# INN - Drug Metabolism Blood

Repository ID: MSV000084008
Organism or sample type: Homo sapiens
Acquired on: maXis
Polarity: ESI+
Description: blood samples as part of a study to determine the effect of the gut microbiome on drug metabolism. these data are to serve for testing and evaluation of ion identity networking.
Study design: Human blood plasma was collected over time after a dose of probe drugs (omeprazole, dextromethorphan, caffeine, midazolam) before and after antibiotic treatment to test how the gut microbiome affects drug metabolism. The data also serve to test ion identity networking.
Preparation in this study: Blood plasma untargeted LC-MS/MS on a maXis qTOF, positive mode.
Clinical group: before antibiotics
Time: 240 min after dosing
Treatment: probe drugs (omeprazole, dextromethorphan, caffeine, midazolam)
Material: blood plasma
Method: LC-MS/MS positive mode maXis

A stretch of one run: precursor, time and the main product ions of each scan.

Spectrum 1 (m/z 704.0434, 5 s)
[644.012,100%],[645.014,17%],[86.097,5%],[624.769,3%],[644.202,3%],[304.911,3%],[563.784,3%],[646.021,3%],[562.990,2%]

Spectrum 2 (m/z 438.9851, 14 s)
[403.010,100%],[381.024,27%],[256.820,20%],[138.907,18%],[404.013,15%],[198.865,15%],[80.948,12%],[222.888,11%],[399.002,9%],[82.948,8%],[207.009,7%],[196.862,7%],[200.045,7%],[265.911,7%],[258.815,6%],[337.060,6%],[382.033,6%],[392.020,6%]

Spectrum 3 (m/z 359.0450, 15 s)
[359.045,100%],[269.048,24%],[301.038,8%],[255.032,6%],[199.992,6%],[315.058,5%],[204.028,4%],[257.047,3%],[270.056,2%],[226.003,2%],[191.040,2%],[287.071,2%],[154.973,2%],[341.004,2%],[302.040,2%],[298.051,2%],[174.011,1%],[178.012,1%]

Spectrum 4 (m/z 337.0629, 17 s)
[337.063,100%],[204.025,13%],[279.060,10%],[203.079,5%],[132.003,3%],[178.008,3%],[233.049,3%],[247.069,3%],[175.047,2%],[205.029,2%],[191.076,2%],[221.086,2%],[138.054,2%],[293.073,1%],[190.010,1%],[160.031,1%],[235.064,1%],[217.057,1%]

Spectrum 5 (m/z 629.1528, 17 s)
[337.063,100%],[338.067,15%],[315.080,10%],[629.151,5%],[279.059,3%],[204.025,2%]

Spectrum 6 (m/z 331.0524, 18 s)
[331.054,100%],[305.068,23%],[225.058,15%],[243.062,15%],[269.046,15%],[287.054,13%],[203.052,8%],[80.948,7%],[181.064,7%],[183.047,7%],[251.029,5%],[207.046,5%],[141.038,4%],[188.032,4%],[151.020,4%],[155.019,4%],[147.074,4%],[187.047,4%]

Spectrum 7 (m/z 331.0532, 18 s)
[331.054,100%],[305.067,21%],[287.058,13%],[243.067,10%],[261.074,9%],[225.056,8%],[269.047,8%],[199.077,6%],[279.087,5%],[207.042,4%],[288.057,4%],[181.067,2%],[112.006,2%],[172.029,2%],[169.118,2%],[226.061,2%],[251.028,2%],[263.075,2%]

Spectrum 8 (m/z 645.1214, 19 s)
[353.034,100%],[645.118,21%],[354.037,16%],[355.033,13%],[315.082,7%],[359.043,6%],[371.037,6%],[265.053,2%]

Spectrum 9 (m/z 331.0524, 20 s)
[331.057,100%],[287.058,23%],[305.064,19%],[243.067,14%],[269.043,11%],[207.041,9%],[181.066,7%],[289.032,7%],[184.189,5%],[270.037,4%],[158.007,4%],[244.066,4%],[307.023,4%],[166.940,3%],[251.029,3%],[282.751,3%],[328.080,3%],[136.009,3%]

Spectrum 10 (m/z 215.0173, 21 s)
[215.020,100%],[132.104,23%],[85.056,11%],[193.003,10%],[197.011,8%],[174.994,7%],[183.019,5%]

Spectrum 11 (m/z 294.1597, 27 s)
[160.061,100%],[132.066,31%],[161.063,8%],[247.093,6%],[114.054,4%],[134.046,2%],[276.143,2%]

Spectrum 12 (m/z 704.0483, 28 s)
[644.013,100%],[315.090,18%],[644.929,11%],[645.036,10%],[147.067,8%],[599.867,8%],[632.462,7%],[283.909,7%],[353.033,7%],[590.026,6%],[646.019,5%],[337.064,5%],[468.915,5%],[606.788,4%],[474.710,4%],[538.930,4%],[604.893,4%],[647.034,4%]

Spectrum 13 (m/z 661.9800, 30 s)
[659.981,100%],[622.030,46%],[661.988,24%],[120.985,13%],[349.982,12%],[455.029,10%],[455.979,10%],[355.014,9%],[485.129,9%],[500.961,9%],[577.471,9%],[499.940,8%],[563.655,8%],[359.961,8%],[315.086,7%],[659.907,7%],[370.955,6%],[544.794,6%]

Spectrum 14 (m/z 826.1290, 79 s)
[622.028,100%],[205.096,20%],[188.069,17%],[623.033,8%],[694.638,8%],[756.935,6%],[745.873,6%],[189.072,6%],[310.202,5%],[147.071,5%],[499.862,5%],[541.003,5%],[558.018,5%],[781.029,4%],[413.983,4%],[805.037,4%],[731.775,4%],[331.956,4%]

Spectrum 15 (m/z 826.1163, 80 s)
[622.029,100%],[205.098,58%],[623.027,16%],[188.071,14%],[539.997,10%],[644.038,6%],[643.991,5%],[553.100,5%],[617.047,4%],[290.929,4%],[674.035,4%],[144.075,4%],[602.779,4%],[648.746,4%],[205.976,4%],[540.995,4%],[604.732,4%],[602.941,4%]

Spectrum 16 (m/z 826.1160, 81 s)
[622.029,100%],[205.096,40%],[623.032,20%],[188.074,16%],[189.075,12%],[477.985,9%],[752.909,7%],[644.010,6%],[206.100,6%],[540.008,6%],[186.922,6%],[678.915,6%],[560.950,5%],[676.282,4%],[790.812,4%],[689.912,4%],[734.809,4%],[784.949,4%]

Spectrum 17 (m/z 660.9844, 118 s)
[660.986,100%],[622.037,86%],[438.818,63%],[226.954,53%],[466.881,51%],[482.765,46%],[509.934,46%],[550.276,46%],[568.012,46%],[587.704,45%],[653.440,45%],[540.872,44%],[424.856,43%],[120.986,41%],[158.962,41%],[632.847,41%],[326.955,38%],[573.026,38%]

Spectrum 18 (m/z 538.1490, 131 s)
[198.059,100%],[199.063,13%],[195.027,13%],[448.784,11%],[331.279,11%],[121.091,9%],[474.874,9%],[166.083,9%],[120.081,8%],[218.959,8%],[422.866,8%],[151.097,8%],[327.973,8%],[359.021,8%],[363.920,6%],[385.015,6%],[196.002,5%],[451.034,5%]

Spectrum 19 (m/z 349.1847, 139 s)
[349.184,100%],[170.964,9%],[211.038,8%],[174.894,6%],[285.282,5%],[221.874,4%],[347.290,4%]

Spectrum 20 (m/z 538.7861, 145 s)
[538.783,100%],[157.114,13%],[101.043,11%],[530.768,11%],[535.956,10%],[536.299,9%],[487.214,9%],[374.840,8%],[470.551,8%],[503.224,8%],[341.105,8%],[438.922,8%],[392.965,8%],[266.161,7%],[365.122,6%],[251.035,6%],[298.964,6%],[344.784,6%]

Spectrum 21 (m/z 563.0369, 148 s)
[293.014,100%],[294.010,16%],[292.981,13%],[484.983,11%],[525.787,11%],[408.969,10%],[522.843,9%],[470.939,8%],[250.908,8%],[163.006,8%],[271.033,8%],[314.980,8%],[364.014,7%],[452.900,7%],[254.076,7%],[294.996,7%],[504.171,7%],[407.006,7%]

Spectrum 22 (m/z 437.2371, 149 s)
[437.239,100%],[235.147,7%],[232.993,6%],[258.880,6%],[249.176,5%],[386.968,4%],[345.004,4%],[254.106,4%],[382.964,4%],[263.156,3%]

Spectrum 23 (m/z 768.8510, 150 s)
[768.855,100%],[574.291,28%],[744.992,19%],[274.107,18%],[767.046,17%],[172.077,12%],[445.252,12%],[313.116,12%],[145.048,10%],[739.985,10%],[259.111,10%],[763.203,10%],[622.070,10%],[235.105,9%],[633.212,9%],[640.918,9%],[327.127,8%],[676.347,8%]

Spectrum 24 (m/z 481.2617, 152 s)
[481.262,100%],[347.865,3%],[350.398,2%],[444.127,2%],[148.061,2%],[402.227,2%],[361.951,2%],[346.895,2%],[473.273,2%],[436.944,2%],[80.947,2%],[217.021,2%],[419.235,2%],[396.044,2%],[326.942,1%],[377.079,1%],[230.915,1%],[306.991,1%]

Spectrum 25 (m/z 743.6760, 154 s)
[743.672,100%],[354.179,15%],[240.133,11%],[337.149,9%],[680.341,8%],[680.839,8%],[732.334,8%],[654.967,8%],[214.120,7%],[182.082,6%],[705.262,6%],[588.961,6%],[663.573,6%],[644.639,6%],[688.326,5%],[739.881,5%],[189.086,5%],[504.769,5%]

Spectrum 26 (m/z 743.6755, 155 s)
[743.675,100%],[737.663,18%],[505.268,11%],[488.488,11%],[680.856,10%],[662.305,10%],[737.149,10%],[740.714,10%],[240.136,10%],[676.292,9%],[740.871,9%],[448.241,8%],[740.554,8%],[206.911,8%],[296.073,8%],[183.150,7%],[169.092,7%],[406.086,7%]

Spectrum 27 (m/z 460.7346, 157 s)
[263.138,100%],[460.736,27%],[369.197,26%],[130.071,9%],[437.725,9%],[264.148,8%],[120.080,8%],[404.056,8%],[451.736,8%],[412.809,8%],[452.731,8%],[157.103,7%],[433.022,7%],[378.194,7%],[356.422,6%],[452.222,6%],[316.135,6%],[362.748,6%]

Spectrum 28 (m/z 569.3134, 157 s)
[569.312,100%],[406.865,5%],[540.027,5%],[302.938,5%],[505.034,4%],[567.489,4%],[357.090,4%],[194.882,4%],[538.881,4%],[276.935,3%],[522.765,3%],[179.920,3%],[362.971,3%],[509.017,3%],[339.159,3%],[338.835,3%],[306.829,2%],[519.247,2%]

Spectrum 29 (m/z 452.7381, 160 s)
[263.140,100%],[370.208,20%],[120.081,17%],[452.739,17%],[185.100,12%],[443.741,12%],[373.208,11%],[312.670,10%],[356.210,9%],[322.171,9%],[347.194,9%],[365.077,9%],[370.700,8%],[379.180,8%],[252.137,8%],[408.246,8%],[355.703,8%],[440.236,8%]

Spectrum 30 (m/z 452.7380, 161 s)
[263.137,100%],[264.148,42%],[361.189,22%],[444.232,22%],[262.971,17%],[211.127,15%],[344.121,14%],[340.982,14%],[330.895,13%],[433.016,13%],[452.738,12%],[394.824,12%],[434.120,12%],[261.949,11%],[283.866,11%],[363.181,11%],[447.468,11%],[350.166,11%]

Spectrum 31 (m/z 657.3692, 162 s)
[657.369,100%],[543.902,10%],[434.735,9%],[415.898,9%],[360.142,8%],[383.023,8%],[358.767,7%],[384.974,7%],[520.839,6%],[567.951,6%],[655.328,6%],[460.904,6%],[368.927,6%],[384.943,5%],[458.720,5%],[290.847,5%],[478.895,5%],[521.802,5%]

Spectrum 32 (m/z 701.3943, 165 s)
[701.394,100%],[644.006,90%],[602.706,7%],[476.810,6%],[291.176,6%],[562.858,6%],[550.866,6%],[645.019,6%],[364.933,6%],[364.965,6%],[568.898,6%],[140.973,5%],[550.787,5%],[218.090,5%],[417.829,5%],[395.237,4%],[658.950,4%],[544.793,4%]

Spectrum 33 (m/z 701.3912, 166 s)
[644.008,100%],[701.387,40%],[645.018,15%],[572.773,8%],[473.180,7%],[554.739,6%],[491.423,5%],[444.876,5%],[622.021,5%],[660.725,5%],[588.755,4%],[372.750,4%],[511.841,4%],[552.510,4%],[606.800,4%],[425.042,4%],[641.086,4%],[411.083,4%]

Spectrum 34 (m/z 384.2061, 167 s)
[384.207,100%],[89.059,18%],[122.107,10%],[382.178,9%],[381.711,8%],[291.150,7%],[326.895,7%],[297.999,6%],[382.107,5%],[317.247,4%]

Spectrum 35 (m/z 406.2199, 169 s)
[406.219,100%],[177.109,9%],[195.134,9%],[178.111,7%],[274.952,5%],[381.087,5%],[321.031,5%],[228.071,5%],[294.850,4%]

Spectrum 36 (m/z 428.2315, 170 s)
[428.232,100%],[253.146,21%],[358.949,11%],[331.074,10%],[180.099,10%],[426.213,8%],[311.009,7%],[330.046,7%],[143.086,7%],[223.079,7%],[342.934,7%],[305.149,6%],[384.759,6%],[152.991,6%],[334.225,6%],[339.164,5%],[387.229,5%],[225.120,5%]

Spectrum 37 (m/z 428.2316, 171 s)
[428.234,100%],[188.115,7%],[377.050,6%],[154.943,5%],[351.965,5%],[371.901,5%],[377.078,5%],[414.199,5%],[255.145,4%],[375.196,4%],[347.174,4%],[286.086,4%],[424.473,4%],[426.119,3%],[220.937,3%],[253.143,3%],[424.774,3%]

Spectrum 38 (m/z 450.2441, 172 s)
[450.244,100%],[188.106,8%],[417.992,6%],[87.043,6%],[255.210,5%],[114.064,5%],[407.033,5%],[426.947,5%],[202.110,5%],[362.997,5%],[405.238,5%],[184.891,4%],[246.168,4%],[339.364,4%],[371.965,4%],[156.946,4%],[368.962,4%],[439.250,4%]

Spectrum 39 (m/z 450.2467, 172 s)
[450.247,100%],[383.817,9%],[315.156,8%],[393.880,7%],[425.920,7%],[328.206,7%],[274.884,7%],[397.026,7%],[172.905,6%],[384.806,5%],[409.063,4%],[403.790,4%],[386.045,4%],[133.081,4%],[208.936,4%]

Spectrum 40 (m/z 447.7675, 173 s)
[349.075,100%],[89.058,94%],[403.209,92%],[102.069,85%],[294.902,83%],[272.168,81%],[302.960,79%],[329.029,77%],[384.906,75%],[186.906,69%],[344.841,67%],[135.083,48%],[198.906,48%],[133.087,42%],[345.891,35%]

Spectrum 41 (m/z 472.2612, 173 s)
[472.258,100%],[144.077,8%],[177.113,7%],[166.093,6%],[461.764,5%],[461.263,5%],[334.083,4%],[431.122,4%],[470.239,4%],[469.241,4%],[199.996,4%],[297.107,4%],[403.022,4%],[409.945,4%],[469.748,4%],[373.958,4%],[268.868,3%],[135.004,3%]

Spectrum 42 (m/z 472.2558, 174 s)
[472.255,100%],[89.060,9%],[390.819,7%],[419.448,7%],[416.871,6%],[270.978,6%],[449.068,6%],[396.898,6%],[281.131,5%],[83.020,5%],[332.941,5%],[299.034,5%],[367.042,5%],[407.819,5%],[210.991,5%],[301.032,5%],[382.857,5%],[400.484,5%]

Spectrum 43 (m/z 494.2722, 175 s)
[494.272,100%],[392.180,9%],[455.009,9%],[342.197,8%],[417.735,8%],[189.039,7%],[260.883,7%],[288.929,7%],[354.992,7%],[332.121,7%],[402.978,7%],[434.944,6%],[294.900,6%],[330.918,6%],[386.935,6%],[190.915,6%],[89.058,6%],[133.084,6%]

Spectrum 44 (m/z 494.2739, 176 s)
[494.267,100%],[303.198,27%],[89.059,26%],[133.083,15%],[321.112,15%],[465.225,14%],[279.207,13%],[304.911,13%],[155.104,12%],[177.114,12%],[253.125,12%],[404.826,11%],[169.048,10%],[103.037,9%],[286.157,9%],[445.321,9%],[236.931,9%],[454.945,9%]

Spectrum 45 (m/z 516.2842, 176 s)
[516.279,100%],[343.185,21%],[231.109,13%],[98.986,12%],[344.192,11%],[494.910,9%],[503.858,9%],[82.944,8%],[199.018,8%],[254.146,8%],[358.170,8%],[379.047,8%],[324.069,8%],[404.850,8%],[504.800,8%],[484.237,7%],[226.910,7%],[198.997,6%]

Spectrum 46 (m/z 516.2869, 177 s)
[516.286,100%],[343.193,46%],[199.020,30%],[472.237,13%],[139.040,13%],[162.093,13%],[375.958,13%],[514.672,13%],[168.107,12%],[245.155,12%],[353.033,11%],[102.070,10%],[177.102,10%],[379.100,10%],[303.192,9%],[464.917,8%],[505.809,8%],[371.004,8%]

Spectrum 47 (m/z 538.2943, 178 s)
[538.294,100%],[433.081,14%],[527.809,11%],[210.872,11%],[469.140,11%],[135.102,9%],[484.050,9%],[495.852,9%],[86.108,9%],[471.014,8%],[370.942,8%],[513.268,8%],[354.866,7%],[426.891,7%],[316.917,6%],[185.132,6%],[536.198,6%],[210.970,5%]

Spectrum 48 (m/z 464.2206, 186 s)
[464.217,100%],[297.118,24%],[398.027,12%],[427.129,12%],[168.106,12%],[210.116,12%],[368.147,12%],[142.940,11%],[386.860,11%],[195.049,11%],[397.060,11%],[246.958,10%],[272.933,10%],[208.906,10%],[288.002,10%],[307.028,9%],[332.174,9%],[263.100,9%]

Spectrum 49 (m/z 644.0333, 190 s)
[598.771,100%],[599.279,84%],[478.518,74%],[453.997,71%],[507.015,71%],[419.077,69%],[388.780,63%],[474.880,63%],[443.034,61%],[596.997,51%],[305.148,49%],[440.963,47%],[586.958,47%],[641.412,45%],[393.135,43%],[627.223,39%],[242.862,37%],[533.294,37%]

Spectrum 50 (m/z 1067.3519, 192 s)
[1062.321,100%],[366.144,88%],[1064.133,87%],[1063.494,71%],[1023.947,70%],[1050.703,67%],[951.184,63%],[1059.300,63%],[1042.075,62%],[1060.191,60%],[1057.321,58%],[1052.748,57%],[186.124,57%],[487.243,55%],[1050.569,53%],[274.095,51%],[1052.513,51%],[1064.414,50%]

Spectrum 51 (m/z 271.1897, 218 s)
[271.188,100%],[232.735,14%],[255.173,11%],[229.037,11%],[158.933,9%],[193.932,6%],[251.180,6%],[253.195,5%]

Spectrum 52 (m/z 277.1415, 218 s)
[277.143,100%],[140.989,8%],[235.925,7%],[214.116,6%],[201.048,5%],[187.082,5%],[99.045,4%]

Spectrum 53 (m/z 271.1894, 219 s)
[271.188,100%],[255.156,3%],[172.883,3%],[256.117,3%],[200.109,3%],[195.139,3%],[253.080,2%],[137.064,2%],[228.911,2%],[254.248,2%],[134.994,2%],[206.928,2%]

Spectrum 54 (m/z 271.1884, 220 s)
[271.192,100%],[135.001,9%],[169.160,6%],[256.263,6%]

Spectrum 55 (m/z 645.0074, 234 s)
[645.016,100%],[375.975,44%],[366.906,43%],[582.998,43%],[442.857,40%],[455.425,40%],[602.738,38%],[467.258,34%],[544.704,32%],[440.812,31%],[447.954,31%],[622.882,31%],[299.132,30%],[484.833,30%],[369.826,28%],[492.054,27%],[366.849,26%],[442.819,25%]

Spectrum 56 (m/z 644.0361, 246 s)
[583.221,100%],[529.838,95%],[582.009,89%],[314.997,81%],[231.109,78%],[420.924,78%],[242.951,76%],[254.957,70%],[354.935,70%],[460.827,70%],[506.866,68%],[408.484,65%],[599.016,65%],[349.165,59%],[436.038,57%],[600.241,57%],[470.848,51%],[626.138,51%]

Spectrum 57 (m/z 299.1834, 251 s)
[299.186,100%],[223.970,11%],[248.876,11%],[238.229,10%],[253.173,9%],[254.181,8%],[186.926,7%],[193.938,6%],[254.838,5%]

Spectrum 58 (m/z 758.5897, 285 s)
[184.075,100%],[132.017,7%],[591.431,6%],[494.040,6%],[535.758,6%],[584.837,6%],[185.079,6%],[354.314,6%],[313.299,5%],[508.705,5%],[633.583,5%],[457.266,5%],[690.549,4%],[140.073,4%],[203.020,4%],[574.673,4%],[722.337,4%],[324.252,4%]

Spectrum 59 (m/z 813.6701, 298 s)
[184.075,100%],[813.676,22%],[336.940,7%],[433.024,7%],[533.009,6%],[747.522,6%],[455.205,5%],[731.268,5%],[165.067,5%],[780.006,5%],[365.144,5%],[475.795,4%],[648.624,4%],[264.268,4%],[339.788,4%],[448.364,4%],[811.665,4%],[177.025,4%]

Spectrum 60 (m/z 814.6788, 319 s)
[184.074,100%],[186.079,6%],[721.242,4%],[777.189,3%],[795.692,3%],[502.313,2%],[543.330,2%],[753.468,2%],[104.103,2%],[136.048,2%],[811.582,2%],[344.231,2%],[400.813,2%],[366.911,2%],[548.320,2%]

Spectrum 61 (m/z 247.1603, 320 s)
[124.086,100%],[148.086,14%],[125.091,14%],[206.146,10%],[159.979,8%],[190.123,7%],[189.113,6%],[235.886,6%],[221.156,6%],[230.892,4%]

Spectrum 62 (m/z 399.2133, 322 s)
[399.213,100%],[100.077,20%],[317.811,14%],[397.296,12%],[356.838,10%],[351.843,10%],[378.264,10%],[379.776,10%],[299.167,9%],[379.316,9%],[183.069,9%],[369.260,9%],[143.017,8%],[115.961,8%],[239.117,8%],[298.269,8%],[384.322,8%],[118.963,7%]

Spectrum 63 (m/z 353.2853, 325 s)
[331.303,100%],[331.180,83%],[313.296,78%],[351.249,24%],[161.016,22%],[295.291,21%],[332.301,21%],[128.099,21%],[168.862,20%],[221.150,20%],[337.314,19%],[349.201,19%],[173.010,19%],[349.326,19%],[314.201,18%],[116.974,17%],[351.276,17%],[131.086,17%]

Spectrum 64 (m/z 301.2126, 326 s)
[301.214,100%],[258.255,15%],[275.261,7%],[240.239,4%],[185.891,4%],[158.163,3%],[253.890,3%],[167.023,3%],[277.264,3%],[182.165,3%],[135.079,3%],[101.061,3%],[193.017,3%],[167.168,2%],[234.052,2%],[162.984,2%]

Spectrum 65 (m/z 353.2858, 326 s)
[331.307,100%],[313.295,39%],[349.324,23%],[177.010,23%],[314.301,20%],[145.102,18%],[77.008,17%],[131.089,14%],[189.002,13%],[331.179,13%],[97.013,12%],[203.018,12%],[135.087,12%],[351.192,12%],[75.026,12%],[116.973,11%],[142.992,11%],[187.025,10%]

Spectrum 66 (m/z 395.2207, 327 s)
[349.185,100%],[331.177,91%],[313.169,69%],[372.203,59%],[367.201,58%],[369.200,43%],[173.012,41%],[175.007,24%],[333.171,24%],[332.183,22%],[177.011,20%],[351.192,19%],[112.992,19%],[316.163,15%],[145.018,14%],[350.193,14%],[315.167,14%],[229.051,13%]

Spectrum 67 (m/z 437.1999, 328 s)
[437.196,100%],[173.011,14%],[306.145,12%],[371.194,11%],[191.147,10%],[194.015,10%],[373.799,10%],[333.172,9%],[177.987,8%],[264.264,8%],[279.155,8%],[212.196,8%],[292.130,8%],[356.207,8%],[165.164,8%],[356.159,8%],[374.195,8%],[419.154,8%]

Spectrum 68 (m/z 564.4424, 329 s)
[339.255,100%],[340.255,36%],[310.309,29%],[282.283,24%],[561.408,22%],[380.269,19%],[456.094,17%],[562.222,17%],[279.227,16%],[562.429,16%],[296.900,15%],[263.195,14%],[337.230,14%],[438.371,13%],[517.301,13%],[222.955,12%],[300.297,12%],[346.792,12%]

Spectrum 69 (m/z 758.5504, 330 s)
[184.074,100%],[185.079,7%],[125.002,3%]

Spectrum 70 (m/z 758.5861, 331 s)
[184.074,100%],[185.076,7%],[186.080,4%]

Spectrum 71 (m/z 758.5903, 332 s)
[184.074,100%],[185.077,10%]

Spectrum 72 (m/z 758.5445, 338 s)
[184.074,100%],[185.079,5%],[186.077,2%]

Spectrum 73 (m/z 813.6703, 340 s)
[184.073,100%],[185.076,5%],[457.333,4%],[289.216,3%],[757.545,3%],[146.985,3%],[734.062,3%],[784.168,3%],[810.575,2%],[342.299,2%],[190.940,2%],[653.568,2%],[746.514,2%],[537.273,2%],[695.309,2%],[751.587,2%],[809.567,2%]

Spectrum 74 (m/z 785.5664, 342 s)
[184.075,100%],[782.576,8%],[185.076,6%],[615.455,3%],[617.483,3%],[302.824,2%]
